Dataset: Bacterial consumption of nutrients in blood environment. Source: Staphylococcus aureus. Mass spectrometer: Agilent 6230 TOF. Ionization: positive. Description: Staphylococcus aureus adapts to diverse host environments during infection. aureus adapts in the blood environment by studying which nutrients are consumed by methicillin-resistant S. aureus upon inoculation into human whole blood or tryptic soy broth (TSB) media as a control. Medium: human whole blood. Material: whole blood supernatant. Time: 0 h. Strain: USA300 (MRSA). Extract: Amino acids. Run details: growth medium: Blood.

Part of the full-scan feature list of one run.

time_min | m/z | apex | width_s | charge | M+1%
17.49 | 178.119 | 1.0e4 | 75 | - | -
17.49 | 319.137 | 8.6e3 | 66 | - | -
17.49 | 399.248 | 8.2e3 | 16 | - | -
17.50 | 233.071 | 1.7e4 | 9 | - | -
17.50 | 277.106 | 8.8e3 | 17 | - | -
17.52 | 249.100 | 1.5e4 | 22 | - | -
17.52 | 113.048 | 9.1e3 | 61 | - | -
17.52 | 209.184 | 8.8e3 | 55 | - | -
17.52 | 104.060 | 8.1e3 | 38 | - | -
17.54 | 127.032 | 4.1e4 | 30 | - | -
17.54 | 352.958 | 7.9e3 | 31 | - | -
17.57 | 248.080 | 1.3e4 | 9 | - | -
17.57 | 200.051 | 1.3e4 | 12 | - | -
17.59 | 144.119 | 1.8e4 | 306 | - | -
17.59 | 248.084 | 1.4e4 | 13 | - | -
17.59 | 204.027 | 8.3e3 | 52 | - | -
17.60 | 170.074 | 1.4e4 | 27 | - | -
17.62 | 127.068 | 3.4e4 | 30 | - | -
17.62 | 205.052 | 1.4e4 | 20 | - | -
17.62 | 216.080 | 7.8e3 | 13 | - | -
17.65 | 142.073 | 9.8e3 | 25 | - | -
17.67 | 251.117 | 2.0e4 | 31 | - | -
17.67 | 62.024 | 9.7e3 | 401 | - | -
17.69 | 221.112 | 2.5e4 | 58 | - | -
17.69 | 293.112 | 1.8e4 | 24 | - | -
17.69 | 268.124 | 8.4e3 | 97 | - | -
17.72 | 232.104 | 1.5e4 | 60 | - | -
17.72 | 235.101 | 1.1e4 | 12 | - | -
17.72 | 175.028 | 8.5e3 | 17 | - | -
17.74 | 159.003 | 1.8e4 | 26 | - | -
17.74 | 189.059 | 9.0e3 | 16 | - | -
17.79 | 270.110 | 1.5e4 | 288 | - | -
17.79 | 399.247 | 8.2e3 | 32 | - | -
17.80 | 322.184 | 1.7e4 | 14 | - | -
17.80 | 315.023 | 9.1e3 | 15 | - | -
17.80 | 413.226 | 8.5e3 | 173 | - | -
17.82 | 215.114 | 2.4e4 | 69 | - | -
17.82 | 249.101 | 1.6e4 | 12 | - | -
17.82 | 248.085 | 1.3e4 | 7 | - | -
17.82 | 192.078 | 1.1e4 | 11 | - | -
17.82 | 212.099 | 9.1e3 | 85 | - | -
17.84 | 233.073 | 1.6e4 | 15 | - | -
17.84 | 218.149 | 7.7e3 | 60 | - | -
17.85 | 76.037 | 2.0e4 | 8 | - | -
17.87 | 281.131 | 9.6e3 | 12 | - | -
17.89 | 279.100 | 1.3e4 | 36 | - | -
17.92 | 127.032 | 4.4e4 | 20 | - | -
17.94 | 182.104 | 2.5e4 | 45 | - | -
17.94 | 200.006 | 1.9e4 | 156 | - | -
17.94 | 293.115 | 1.8e4 | 14 | - | -
17.94 | 302.972 | 9.6e3 | 26 | - | -
17.94 | 236.105 | 9.4e3 | 15 | - | -
17.95 | 142.070 | 1.1e4 | 109 | - | -
17.95 | 277.105 | 9.2e3 | 10 | - | -
17.95 | 219.139 | 8.2e3 | 8 | - | -
17.97 | 195.099 | 3.4e4 | 22 | - | -
17.97 | 321.023 | 7.7e3 | 13 | - | -
17.99 | 235.107 | 1.3e4 | 15 | - | -
17.99 | 234.110 | 1.1e4 | 27 | - | -
17.99 | 277.102 | 1.0e4 | 29 | - | -
17.99 | 394.992 | 8.4e3 | 77 | - | -
18.00 | 285.111 | 1.3e4 | 27 | - | -
18.00 | 176.139 | 7.8e3 | 75 | - | -
18.02 | 127.068 | 3.3e4 | 20 | - | -
18.02 | 307.121 | 1.2e4 | 67 | - | -
18.02 | 254.111 | 7.9e3 | 9 | - | -
18.04 | 192.075 | 1.2e4 | 12 | - | -
18.04 | 337.058 | 1.0e4 | 10 | - | -
18.04 | 273.080 | 9.7e3 | 9 | - | -
18.04 | 281.124 | 8.7e3 | 7 | - | -
18.04 | 266.108 | 8.0e3 | 9 | - | -
18.05 | 262.089 | 1.2e4 | 25 | - | -
18.05 | 307.118 | 1.0e4 | 7 | - | -
18.05 | 315.031 | 9.8e3 | 5 | - | -
18.05 | 189.058 | 8.6e3 | 8 | - | -
18.07 | 291.098 | 1.1e4 | 21 | - | -
18.09 | 228.096 | 2.8e4 | 54 | - | -
18.10 | 337.052 | 1.0e4 | 23 | - | -
18.10 | 302.969 | 8.6e3 | 18 | - | -
18.12 | 199.083 | 9.6e3 | 21 | - | -
18.12 | 216.082 | 8.5e3 | 28 | - | -
18.12 | 302.974 | 7.8e3 | 7 | - | -
18.15 | 352.955 | 8.3e3 | 33 | - | -
18.17 | 295.211 | 1.9e4 | 151 | - | -
18.19 | 248.082 | 1.3e4 | 28 | - | -
18.20 | 278.210 | 2.1e4 | 49 | - | -
18.20 | 203.059 | 1.8e4 | 18 | - | -
18.20 | 144.119 | 1.7e4 | 20 | - | -
18.20 | 209.184 | 7.8e3 | 12 | - | -
18.22 | 321.027 | 8.4e3 | 18 | - | -
18.24 | 315.026 | 9.3e3 | 7 | - | -
18.24 | 280.154 | 8.9e3 | 18 | - | -
18.24 | 276.088 | 8.7e3 | 16 | - | -
18.24 | 216.080 | 8.4e3 | 9 | - | -
18.25 | 262.093 | 1.3e4 | 8 | - | -
18.25 | 192.078 | 1.2e4 | 8 | - | -
18.25 | 172.087 | 1.1e4 | 87 | - | -
18.27 | 232.106 | 1.5e4 | 20 | - | -
18.27 | 297.150 | 8.6e3 | 4 | - | -
18.29 | 212.103 | 9.7e3 | 36 | - | -
18.30 | 293.114 | 1.7e4 | 13 | - | -
18.30 | 112.552 | 1.4e4 | 51 | - | -
18.30 | 313.159 | 8.7e3 | 56 | - | -
18.32 | 295.205 | 1.7e4 | 25 | - | -
18.32 | 233.076 | 1.5e4 | 8 | - | -
18.32 | 130.535 | 1.4e4 | 359 | - | -
18.33 | 277.103 | 1.0e4 | 16 | - | -
18.35 | 104.105 | 1.4e4 | 165 | - | -
18.35 | 337.056 | 1.0e4 | 11 | - | -
18.37 | 305.117 | 1.2e4 | 11 | - | -
18.37 | 291.097 | 1.1e4 | 4 | - | -
18.40 | 279.105 | 1.1e4 | 20 | - | -
18.40 | 280.162 | 9.2e3 | 16 | - | -
18.42 | 233.072 | 1.7e4 | 18 | - | -
18.42 | 272.100 | 1.0e4 | 41 | - | -
18.42 | 219.138 | 8.4e3 | 29 | - | -
18.42 | 204.027 | 8.0e3 | 8 | - | -
18.43 | 291.101 | 9.6e3 | 17 | - | -
18.45 | 199.127 | 9.9e3 | 212 | - | -
18.45 | 315.030 | 9.2e3 | 12 | - | -
18.45 | 236.112 | 9.0e3 | 11 | - | -
18.45 | 302.969 | 8.4e3 | 7 | - | -
18.47 | 182.105 | 2.5e4 | 35 | - | -
18.48 | 203.063 | 2.0e4 | 113 | - | -
18.50 | 159.005 | 1.8e4 | 38 | - | -
18.50 | 305.113 | 1.2e4 | 12 | - | -
18.50 | 273.075 | 9.6e3 | 7 | - | -
18.50 | 104.059 | 8.4e3 | 49 | - | -
18.52 | 142.068 | 1.2e4 | 16 | - | -
18.52 | 262.088 | 1.1e4 | 10 | - | -
18.53 | 228.094 | 2.6e4 | 8 | - | -
18.53 | 76.035 | 2.2e4 | 138 | - | -
18.53 | 302.974 | 8.0e3 | 6 | - | -
18.55 | 56.974 | 1.3e4 | 148 | - | -
18.55 | 281.131 | 1.1e4 | 29 | - | -
18.55 | 216.087 | 1.0e4 | 42 | - | -
18.55 | 276.091 | 9.1e3 | 18 | - | -
18.57 | 309.136 | 1.1e4 | 7 | - | -
18.58 | 127.044 | 3.9e4 | 40 | - | -
18.60 | 112.552 | 1.6e4 | 34 | - | -
18.60 | 254.115 | 9.2e3 | 13 | - | -
18.60 | 179.541 | 9.1e3 | 94 | - | -
18.62 | 248.087 | 1.3e4 | 20 | - | -
18.62 | 280.155 | 9.3e3 | 8 | - | -
18.63 | 278.214 | 1.9e4 | 12 | 1 | 29
18.63 | 213.108 | 1.8e4 | 24 | - | -
18.63 | 170.076 | 1.6e4 | 129 | - | -
18.63 | 337.052 | 1.0e4 | 26 | - | -
18.63 | 189.060 | 8.5e3 | 30 | - | -
18.63 | 175.030 | 8.0e3 | 27 | - | -
18.63 | 133.559 | 7.7e3 | 242 | - | -
18.67 | 270.113 | 1.5e4 | 41 | - | -
18.67 | 218.148 | 7.9e3 | 31 | - | -
18.68 | 293.130 | 1.6e4 | 18 | - | -
18.68 | 205.056 | 1.6e4 | 90 | - | -
18.68 | 313.159 | 9.0e3 | 40 | - | -
18.70 | 235.103 | 1.4e4 | 18 | - | -
18.70 | 281.134 | 1.0e4 | 17 | - | -
18.70 | 224.104 | 7.7e3 | 22 | - | -
18.72 | 285.112 | 1.4e4 | 82 | - | -
18.73 | 276.094 | 9.4e3 | 7 | - | -
18.75 | 127.033 | 3.9e4 | 13 | - | -
18.75 | 84.994 | 1.5e4 | 11 | - | -
18.75 | 262.088 | 1.2e4 | 9 | - | -
18.75 | 302.974 | 7.9e3 | 7 | - | -
18.77 | 322.183 | 1.8e4 | 28 | - | -
18.78 | 233.077 | 1.6e4 | 17 | - | -
18.78 | 309.137 | 1.1e4 | 122 | - | -
18.78 | 315.031 | 9.5e3 | 22 | - | -
18.78 | 352.955 | 9.0e3 | 21 | - | -
18.80 | 278.207 | 2.0e4 | 74 | - | -
18.82 | 394.992 | 1.0e4 | 94 | - | -
18.82 | 319.135 | 7.8e3 | 9 | - | -
18.85 | 178.123 | 8.9e3 | 8 | - | -
18.85 | 336.323 | 8.1e3 | 349 | - | -
18.87 | 228.097 | 2.7e4 | 115 | - | -
18.87 | 232.102 | 1.5e4 | 27 | - | -
18.87 | 248.082 | 1.3e4 | 11 | - | -
18.87 | 327.143 | 9.1e3 | 25 | - | -
18.88 | 276.089 | 8.4e3 | 12 | - | -
18.90 | 142.069 | 1.0e4 | 17 | - | -
18.90 | 150.571 | 8.2e3 | 284 | - | -
18.90 | 209.185 | 7.7e3 | 38 | - | -
18.92 | 221.112 | 2.6e4 | 6 | - | -
18.92 | 182.105 | 2.5e4 | 39 | - | -
18.92 | 293.122 | 1.8e4 | 12 | - | -
18.92 | 200.051 | 1.4e4 | 38 | - | -
18.92 | 302.970 | 1.0e4 | 29 | - | -
18.92 | 313.160 | 9.6e3 | 20 | - | -
18.93 | 313.998 | 1.1e4 | 88 | - | -
18.93 | 281.127 | 9.4e3 | 14 | - | -
18.95 | 291.103 | 9.4e3 | 18 | - | -
18.95 | 399.245 | 8.5e3 | 83 | - | -
18.97 | 241.092 | 3.5e4 | 12 | - | -
18.97 | 76.037 | 2.0e4 | 30 | - | -
18.97 | 279.114 | 1.2e4 | 19 | - | -
18.97 | 337.057 | 9.9e3 | 25 | - | -
18.98 | 235.107 | 1.4e4 | 49 | - | -
18.98 | 199.084 | 1.1e4 | 51 | - | -
18.98 | 297.148 | 1.0e4 | 14 | - | -
19.00 | 189.057 | 8.0e3 | 7 | - | -
19.00 | 204.023 | 7.7e3 | 10 | - | -
19.02 | 278.214 | 1.7e4 | 16 | - | -
19.02 | 254.111 | 9.2e3 | 17 | - | -
19.02 | 178.118 | 8.7e3 | 10 | - | -
19.03 | 262.093 | 1.3e4 | 32 | - | -
19.03 | 276.094 | 8.6e3 | 20 | - | -
19.03 | 232.151 | 8.0e3 | 13 | - | -
19.03 | 323.170 | 7.6e3 | 13 | - | -
19.05 | 272.099 | 9.6e3 | 17 | - | -
19.05 | 329.157 | 7.8e3 | 154 | - | -
19.07 | 315.024 | 8.4e3 | 12 | - | -
19.08 | 127.032 | 4.1e4 | 17 | - | -
19.08 | 277.108 | 1.0e4 | 30 | - | -
19.08 | 179.541 | 9.0e3 | 40 | - | -
19.12 | 241.094 | 3.4e4 | 39 | - | -
19.12 | 142.072 | 1.1e4 | 22 | - | -
19.12 | 219.056 | 9.0e3 | 104 | - | -
19.13 | 205.060 | 1.6e4 | 9 | - | -
19.13 | 233.078 | 1.4e4 | 7 | - | -
19.15 | 172.031 | 1.4e4 | 95 | - | -
19.17 | 302.129 | 8.7e3 | 289 | - | -
19.18 | 127.044 | 3.9e4 | 16 | - | -
19.18 | 188.059 | 1.7e4 | 128 | - | -
19.18 | 305.115 | 1.2e4 | 58 | - | -
19.18 | 314.000 | 1.0e4 | 13 | - | -
19.18 | 199.085 | 1.0e4 | 12 | - | -
19.18 | 254.113 | 8.7e3 | 10 | - | -
19.18 | 319.138 | 8.6e3 | 67 | - | -
19.20 | 311.155 | 2.0e4 | 8 | - | -
19.20 | 272.099 | 1.0e4 | 27 | - | -
19.22 | 171.089 | 1.8e4 | 58 | - | -
19.23 | 112.552 | 1.5e4 | 28 | - | -
19.23 | 236.101 | 9.9e3 | 12 | - | -
19.23 | 178.118 | 9.3e3 | 25 | - | -
19.25 | 246.123 | 1.4e4 | 75 | - | -
19.25 | 178.124 | 8.9e3 | 8 | - | -
19.25 | 224.107 | 8.3e3 | 46 | - | -
19.27 | 147.002 | 7.6e3 | 37 | - | -
19.28 | 279.114 | 1.2e4 | 12 | - | -
19.28 | 315.026 | 9.6e3 | 19 | - | -
19.30 | 142.069 | 1.0e4 | 10 | - | -
19.30 | 280.157 | 1.0e4 | 14 | - | -
19.30 | 236.114 | 9.6e3 | 13 | - | -
19.32 | 352.953 | 8.7e3 | 20 | - | -
19.32 | 381.213 | 7.7e3 | 161 | - | -
19.33 | 172.031 | 1.4e4 | 53 | - | -
19.33 | 209.187 | 9.0e3 | 12 | - | -
19.35 | 127.067 | 3.2e4 | 9 | - | -
19.35 | 328.970 | 8.6e3 | 57 | - | -
19.35 | 323.160 | 8.0e3 | 9 | - | -
19.37 | 311.029 | 1.5e4 | 65 | - | -
19.37 | 277.112 | 1.0e4 | 10 | - | -
19.37 | 154.070 | 7.7e3 | 9 | - | -
19.38 | 158.009 | 1.1e4 | 203 | - | -
19.38 | 273.075 | 9.5e3 | 9 | - | -
19.40 | 233.078 | 1.4e4 | 9 | - | -
19.40 | 262.091 | 1.3e4 | 64 | - | -
19.40 | 204.026 | 8.1e3 | 32 | - | -
19.42 | 293.134 | 1.9e4 | 18 | - | -
19.42 | 233.076 | 1.5e4 | 36 | - | -
19.43 | 278.214 | 1.8e4 | 15 | - | -
19.43 | 84.995 | 1.5e4 | 19 | - | -
19.43 | 294.012 | 7.9e3 | 7 | - | -
19.45 | 234.112 | 1.4e4 | 92 | - | -
19.45 | 248.087 | 1.3e4 | 29 | - | -
19.45 | 285.110 | 1.3e4 | 11 | - | -
19.45 | 192.078 | 1.2e4 | 13 | - | -
19.45 | 56.977 | 1.2e4 | 9 | - | -
19.45 | 314.000 | 1.0e4 | 9 | - | -
19.45 | 232.151 | 7.9e3 | 12 | - | -
19.45 | 321.025 | 7.7e3 | 45 | - | -
19.47 | 223.101 | 2.0e4 | 23 | - | -
19.48 | 307.124 | 1.3e4 | 103 | - | -
19.50 | 249.109 | 2.2e4 | 8 | - | -
19.50 | 232.106 | 1.6e4 | 31 | - | -
19.50 | 212.104 | 1.0e4 | 60 | - | -
19.52 | 127.044 | 4.0e4 | 15 | - | -
19.55 | 246.125 | 1.3e4 | 9 | - | -
19.57 | 127.032 | 4.1e4 | 13 | - | -
19.57 | 159.002 | 1.6e4 | 6 | - | -
19.57 | 200.049 | 1.2e4 | 11 | - | -
19.57 | 305.114 | 1.2e4 | 12 | - | -
19.57 | 178.122 | 9.7e3 | 18 | - | -
19.58 | 104.060 | 9.4e3 | 33 | - | -
19.58 | 254.114 | 9.3e3 | 15 | - | -
19.58 | 323.161 | 8.3e3 | 4 | - | -
19.60 | 229.054 | 1.6e4 | 15 | - | -
19.60 | 309.142 | 1.2e4 | 23 | - | -
19.60 | 321.030 | 7.8e3 | 10 | - | -
19.62 | 297.156 | 1.2e4 | 20 | - | -
19.62 | 352.955 | 7.9e3 | 10 | - | -
19.63 | 113.048 | 9.6e3 | 224 | - | -
19.65 | 273.077 | 9.0e3 | 8 | - | -
19.65 | 399.243 | 8.2e3 | 24 | - | -
19.65 | 209.183 | 7.9e3 | 20 | - | -
19.65 | 219.137 | 7.7e3 | 10 | - | -
19.67 | 279.115 | 1.4e4 | 16 | - | -
19.67 | 337.055 | 9.9e3 | 22 | - | -
19.67 | 294.013 | 8.5e3 | 85 | - | -
19.68 | 127.068 | 3.3e4 | 13 | - | -
19.68 | 278.205 | 2.0e4 | 19 | - | -
19.68 | 235.112 | 1.3e4 | 18 | - | -
19.68 | 254.112 | 1.0e4 | 44 | - | -
19.68 | 153.075 | 8.1e3 | 8 | - | -
19.70 | 112.550 | 1.2e4 | 18 | - | -
19.72 | 246.122 | 1.3e4 | 6 | - | -
19.73 | 276.091 | 8.8e3 | 14 | - | -
19.73 | 323.160 | 8.8e3 | 17 | - | -
19.73 | 212.104 | 8.3e3 | 12 | - | -
19.73 | 352.953 | 8.2e3 | 25 | - | -
19.75 | 277.112 | 1.0e4 | 28 | - | -
19.77 | 293.129 | 2.1e4 | 30 | - | -
19.77 | 199.084 | 1.1e4 | 44 | - | -
19.77 | 254.115 | 9.3e3 | 13 | - | -
19.78 | 167.074 | 2.2e4 | 37 | - | -
19.80 | 127.044 | 4.1e4 | 77 | - | -
19.80 | 246.067 | 2.0e4 | 12 | - | -
19.80 | 232.101 | 1.5e4 | 9 | - | -
19.82 | 279.121 | 1.3e4 | 13 | - | -
19.82 | 281.135 | 1.2e4 | 68 | - | -
19.82 | 291.101 | 1.1e4 | 69 | - | -
19.85 | 210.103 | 2.5e4 | 328 | - | -
19.85 | 246.123 | 1.4e4 | 28 | - | -
19.85 | 399.243 | 7.8e3 | 15 | - | -
19.87 | 170.077 | 1.5e4 | 33 | - | -
19.87 | 248.087 | 1.4e4 | 21 | - | -
19.87 | 266.109 | 7.9e3 | 15 | - | -
19.88 | 322.183 | 1.6e4 | 18 | - | -
19.88 | 150.123 | 1.1e4 | 208 | - | -
19.93 | 270.117 | 1.4e4 | 16 | - | -
19.93 | 224.108 | 8.4e3 | 37 | - | -
19.95 | 307.124 | 1.2e4 | 16 | - | -
19.95 | 142.071 | 1.1e4 | 30 | - | -
19.98 | 182.103 | 2.4e4 | 26 | - | -
19.98 | 246.065 | 2.1e4 | 44 | - | -
19.98 | 142.070 | 1.0e4 | 30 | - | -
19.98 | 108.106 | 9.6e3 | 18 | - | -
19.98 | 315.030 | 9.2e3 | 31 | - | -
20.00 | 278.214 | 1.8e4 | 63 | - | -
20.02 | 327.148 | 9.9e3 | 7 | - | -
20.02 | 394.992 | 9.4e3 | 92 | - | -
20.02 | 296.160 | 8.3e3 | 11 | - | -
20.03 | 273.082 | 9.7e3 | 8 | - | -
20.03 | 232.151 | 8.3e3 | 16 | - | -
20.05 | 192.076 | 1.2e4 | 8 | - | -
20.05 | 199.082 | 1.1e4 | 12 | - | -
20.05 | 240.125 | 9.7e3 | 11 | - | -
20.05 | 323.163 | 7.7e3 | 10 | - | -
20.07 | 76.035 | 2.0e4 | 66 | - | -
20.07 | 212.104 | 8.4e3 | 14 | - | -
20.08 | 233.080 | 1.5e4 | 18 | - | -
20.08 | 268.125 | 1.1e4 | 170 | - | -
20.08 | 179.541 | 9.9e3 | 45 | - | -
20.08 | 216.084 | 8.7e3 | 6 | - | -
20.08 | 252.989 | 8.1e3 | 17 | - | -
20.12 | 203.062 | 2.0e4 | 38 | - | -
20.12 | 325.156 | 7.9e3 | 8 | - | -
20.13 | 236.112 | 1.1e4 | 8 | - | -
20.13 | 337.053 | 1.0e4 | 56 | - | -
20.15 | 228.095 | 2.6e4 | 15 | - | -
20.15 | 178.123 | 1.3e4 | 34 | - | -
20.15 | 153.074 | 9.5e3 | 121 | - | -
20.17 | 76.037 | 1.9e4 | 10 | - | -
20.17 | 263.088 | 1.9e4 | 303 | - | -
20.17 | 84.995 | 1.5e4 | 12 | - | -
20.18 | 287.092 | 1.6e4 | 224 | - | -
20.18 | 285.113 | 1.4e4 | 62 | - | -
20.18 | 234.113 | 1.4e4 | 42 | - | -
20.18 | 291.102 | 1.1e4 | 13 | - | -
20.20 | 327.075 | 1.1e4 | 29 | - | -
20.22 | 278.203 | 1.9e4 | 17 | - | -
20.23 | 297.156 | 1.3e4 | 12 | - | -
20.25 | 144.118 | 1.9e4 | 150 | - | -
20.25 | 232.104 | 1.6e4 | 32 | - | -
20.25 | 296.160 | 9.1e3 | 27 | - | -
20.25 | 146.575 | 7.8e3 | 259 | - | -
20.27 | 262.091 | 1.2e4 | 12 | - | -
20.27 | 199.082 | 1.0e4 | 9 | - | -
20.27 | 315.027 | 9.0e3 | 7 | - | -
20.27 | 216.090 | 7.8e3 | 9 | - | -
20.27 | 209.183 | 7.7e3 | 18 | - | -
20.30 | 293.133 | 2.2e4 | 35 | - | -
20.30 | 192.079 | 1.3e4 | 16 | - | -
20.30 | 276.094 | 9.3e3 | 26 | - | -
20.32 | 235.111 | 1.3e4 | 16 | - | -
20.32 | 272.101 | 1.1e4 | 70 | - | -
20.33 | 248.087 | 1.3e4 | 10 | - | -
20.33 | 219.138 | 8.1e3 | 37 | - | -
20.35 | 213.108 | 1.8e4 | 64 | - | -
20.35 | 314.001 | 1.0e4 | 11 | - | -
20.37 | 172.030 | 1.3e4 | 47 | - | -
20.37 | 176.043 | 8.7e3 | 59 | - | -
20.38 | 159.006 | 1.7e4 | 35 | - | -
20.38 | 234.114 | 1.3e4 | 25 | - | -
20.38 | 315.032 | 8.0e3 | 7 | - | -
20.40 | 311.032 | 1.4e4 | 6 | - | -
20.40 | 179.539 | 9.6e3 | 15 | - | -
20.40 | 224.106 | 7.9e3 | 47 | - | -
20.43 | 199.086 | 1.1e4 | 21 | - | -
